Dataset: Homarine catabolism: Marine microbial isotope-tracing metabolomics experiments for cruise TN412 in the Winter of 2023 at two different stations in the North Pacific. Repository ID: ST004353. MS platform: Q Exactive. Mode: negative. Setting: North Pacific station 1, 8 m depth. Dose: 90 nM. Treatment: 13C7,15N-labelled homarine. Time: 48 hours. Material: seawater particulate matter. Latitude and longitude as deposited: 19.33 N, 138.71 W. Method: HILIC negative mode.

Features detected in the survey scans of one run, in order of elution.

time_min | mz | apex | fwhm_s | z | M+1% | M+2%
22.84 | 61.008 | 3.2e4 | 17 | - | - | -
22.84 | 276.901 | 3.2e4 | 8 | - | - | -
22.85 | 151.039 | 4.9e4 | 20 | - | - | -
22.87 | 154.959 | 1.2e5 | 83 | - | - | -
22.87 | 254.932 | 4.2e4 | 20 | - | - | -
22.87 | 99.044 | 3.3e4 | 11 | - | - | -
22.87 | 196.935 | 3.2e4 | 14 | - | - | -
22.87 | 226.931 | 3.1e4 | 9 | - | - | -
22.87 | 124.085 | 3.0e4 | 17 | - | - | -
22.88 | 82.029 | 9.2e4 | 9 | - | - | -
22.91 | 156.908 | 9.9e4 | 28 | - | - | -
22.93 | 118.008 | 1.3e5 | 82 | - | - | -
22.93 | 205.073 | 2.8e4 | 8 | - | - | -
22.95 | 328.879 | 5.5e4 | 6 | - | - | -
22.96 | 130.040 | 1.1e5 | 6 | - | - | -
22.96 | 135.055 | 4.8e4 | 21 | - | - | -
22.96 | 89.013 | 4.1e4 | 8 | - | - | -
22.98 | 134.035 | 2.2e5 | 8 | - | - | -
22.98 | 163.062 | 2.0e5 | 6 | - | - | -
22.98 | 145.051 | 1.8e5 | 8 | - | - | -
22.98 | 120.056 | 1.4e5 | 8 | - | - | -
22.98 | 82.040 | 1.4e5 | 9 | - | - | -
22.98 | 118.040 | 1.3e5 | 5 | - | - | -
22.98 | 110.035 | 1.3e5 | 16 | - | - | -
22.98 | 131.035 | 1.3e5 | 5 | - | - | -
22.98 | 175.062 | 1.2e5 | 7 | - | - | -
22.98 | 150.067 | 1.2e5 | 10 | - | - | -
22.98 | 123.055 | 1.1e5 | 18 | - | - | -
22.98 | 111.019 | 1.1e5 | 6 | - | - | -
22.98 | 157.051 | 1.1e5 | 4 | - | - | -
22.98 | 93.008 | 1.1e5 | 5 | - | - | -
22.98 | 171.067 | 9.3e4 | 6 | - | - | -
22.98 | 159.067 | 9.2e4 | 6 | - | - | -
22.98 | 61.027 | 8.9e4 | 10 | - | - | -
22.98 | 162.067 | 8.4e4 | 7 | - | - | -
22.98 | 147.067 | 8.4e4 | 7 | - | - | -
22.98 | 116.024 | 7.3e4 | 15 | - | - | -
22.98 | 178.062 | 7.1e4 | 4 | - | - | -
22.98 | 161.046 | 7.0e4 | 7 | - | - | -
22.98 | 202.073 | 6.9e4 | 8 | - | - | -
